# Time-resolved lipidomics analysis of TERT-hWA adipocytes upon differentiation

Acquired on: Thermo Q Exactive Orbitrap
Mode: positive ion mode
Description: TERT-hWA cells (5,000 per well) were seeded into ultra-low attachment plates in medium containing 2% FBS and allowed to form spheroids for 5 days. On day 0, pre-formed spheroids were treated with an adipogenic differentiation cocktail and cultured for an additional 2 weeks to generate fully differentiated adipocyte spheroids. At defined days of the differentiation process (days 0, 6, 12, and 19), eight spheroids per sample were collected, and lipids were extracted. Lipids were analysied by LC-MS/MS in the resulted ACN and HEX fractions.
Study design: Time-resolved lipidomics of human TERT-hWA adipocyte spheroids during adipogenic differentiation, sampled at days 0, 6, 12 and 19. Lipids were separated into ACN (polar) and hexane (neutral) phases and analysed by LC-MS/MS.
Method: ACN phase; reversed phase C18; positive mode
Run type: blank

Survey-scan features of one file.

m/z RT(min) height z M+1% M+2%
481.2547 5.65 4.3e4 - - -
391.3188 5.65 4.1e4 - - -
293.1734 5.65 3.9e4 - - -
798.5913 5.65 3.6e4 - - -
406.2439 5.65 3.1e4 - - -
563.3704 5.70 1.2e5 - - -
805.5507 5.70 8.9e4 - - -
478.3532 5.70 6.7e4 - - -
538.8005 5.70 6.1e4 - - -
524.3955 5.70 4.5e4 - - -
376.2333 5.70 3.9e4 - - -
740.7656 5.70 3.5e4 - - -
278.2693 5.70 2.8e4 - - -
546.3430 5.74 1.3e5 - - -
391.3113 5.74 1.1e5 - - -
420.3689 5.74 1.1e5 - - -
436.4002 5.74 1.1e5 - - -
483.3776 5.74 9.8e4 - - -
413.2955 5.74 6.5e4 - - -
428.8391 5.74 6.1e4 - - -
872.5652 5.74 5.8e4 - - -
295.2270 5.74 4.1e4 - - -
432.2415 5.74 4.0e4 - - -
378.3218 5.74 3.1e4 - - -
632.8014 5.74 2.9e4 - - -
292.8638 5.79 6.0e4 - - -
261.1488 5.79 6.0e4 - - -
491.3490 5.79 4.6e4 - - -
464.3947 5.79 4.4e4 - - -
331.2239 5.79 4.1e4 - - -
392.2667 5.79 3.7e4 - - -
302.2328 5.79 3.5e4 - - -
332.2436 5.79 2.9e4 - - -
301.2375 5.83 1.4e5 - - -
851.5935 5.83 1.1e5 - - -
434.3245 5.83 9.8e4 - - -
461.3637 5.83 7.0e4 - - -
606.7880 5.83 6.1e4 - - -
424.8976 5.83 5.8e4 - - -
762.8197 5.83 3.9e4 - - -
362.3268 5.88 5.3e4 - - -
334.1863 5.88 4.0e4 - - -
280.0971 5.88 3.3e4 - - -
576.8449 5.88 3.1e4 - - -
567.8924 5.88 3.1e4 - - -
871.5623 5.92 6.2e4 - - -
427.2826 5.92 6.2e4 - - -
461.3091 5.92 3.9e4 - - -
462.1471 5.92 3.9e4 - - -
298.3109 5.92 3.1e4 - - -
368.8720 5.92 2.8e4 - - -
405.3002 5.97 8.9e4 - - -
816.6412 5.97 6.1e4 - - -
688.7633 5.97 4.2e4 - - -
436.3179 5.97 4.0e4 - - -
376.3423 5.97 4.0e4 - - -
413.2381 5.97 4.0e4 - - -
337.2352 5.97 3.5e4 - - -
742.7629 5.97 3.4e4 - - -
326.2689 5.97 3.4e4 - - -
533.3965 5.97 2.9e4 - - -
426.8422 6.01 1.1e5 - - -
1115.6439 6.01 4.1e4 - - -
283.2261 6.01 3.4e4 - - -
313.2357 6.01 3.2e4 - - -
253.2163 6.01 3.2e4 - - -
413.2443 6.01 3.0e4 - - -
299.2584 6.01 2.6e4 - - -
546.4078 6.06 1.2e5 1 33 -
490.3455 6.06 1.0e5 - - -
562.8181 6.06 8.5e4 - - -
371.1016 6.06 4.7e4 - - -
740.7655 6.06 3.7e4 - - -
631.8092 6.06 3.2e4 - - -
518.3765 6.10 8.2e4 - - -
522.3117 6.10 8.0e4 - - -
478.4106 6.10 7.3e4 - - -
772.6153 6.10 5.1e4 - - -
399.1784 6.10 3.1e4 - - -
955.5706 6.14 8.2e4 - - -
674.7754 6.14 4.2e4 - - -
583.2958 6.14 4.1e4 - - -
506.2103 6.14 3.4e4 - - -
554.7858 6.19 3.7e4 - - -
292.2122 6.19 2.9e4 - - -
498.2619 6.24 6.6e4 - - -
536.4527 6.24 3.4e4 - - -
967.5918 6.28 1.2e5 1 68 -
532.3924 6.28 9.6e4 - - -
990.6670 6.28 6.5e4 1 61 -
339.1418 6.28 3.2e4 - - -
364.3064 6.28 2.6e4 - - -
831.5757 6.32 6.5e4 1 58 -
352.1032 6.32 3.1e4 - - -
332.8403 6.37 5.0e4 - - -
286.2744 6.37 3.7e4 - - -
262.2533 6.37 3.0e4 - - -
640.5364 6.41 5.2e4 - - -
482.3246 6.41 4.3e4 - - -
259.2055 6.41 2.7e4 - - -
